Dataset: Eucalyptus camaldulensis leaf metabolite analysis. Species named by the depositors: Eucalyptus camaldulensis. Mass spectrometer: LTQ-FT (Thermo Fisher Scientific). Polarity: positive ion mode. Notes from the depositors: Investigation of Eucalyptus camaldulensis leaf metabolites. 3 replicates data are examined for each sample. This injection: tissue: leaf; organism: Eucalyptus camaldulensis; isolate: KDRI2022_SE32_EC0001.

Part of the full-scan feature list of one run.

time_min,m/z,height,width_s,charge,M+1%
6.26,655.230,1.8e4,7,-,-
6.26,1188.427,1.6e4,15,1,110
6.26,326.108,1.5e4,11,-,-
6.26,603.154,1.4e4,23,-,-
6.29,527.140,6.4e4,9,1,12
6.29,681.220,5.7e4,8,-,-
6.29,527.151,4.7e4,9,1,17
6.29,1031.302,3.7e4,7,-,-
6.29,1031.259,3.5e4,9,1,41
6.29,543.113,3.4e4,11,1,16
6.29,309.998,2.7e4,11,-,-
6.29,1047.230,1.1e4,7,-,-
6.32,685.209,7.7e4,8,1,24
6.32,685.229,6.0e4,8,-,-
6.32,235.181,4.6e4,11,-,-
6.32,380.032,2.8e4,24,-,-
6.32,1009.348,2.3e4,8,-,-
6.32,263.574,2.0e4,11,-,-
6.32,378.025,1.7e4,22,-,-
6.32,249.206,1.6e4,16,-,-
6.32,847.277,1.6e4,7,-,-
6.32,461.151,1.5e4,13,-,-
6.32,543.143,1.0e4,9,-,-
6.36,864.321,7.6e4,7,1,26
6.36,869.276,6.7e4,7,-,-
6.36,847.294,6.1e4,9,-,-
6.36,519.161,2.8e4,7,-,-
6.36,885.249,2.2e4,6,-,-
6.36,864.271,2.1e4,6,-,-
6.36,667.199,2.0e4,9,1,24
6.36,1211.392,2.0e4,9,-,-
6.36,343.115,1.7e4,6,-,-
6.36,869.225,1.5e4,7,-,-
6.39,487.166,5.3e4,13,1,16
6.39,1189.408,2.5e4,5,-,-
6.39,829.283,1.2e4,9,-,-
6.42,649.219,5.5e4,12,1,31
6.42,666.245,1.9e4,7,-,-
6.42,705.185,1.8e4,11,-,-
6.42,343.115,1.4e4,7,-,-
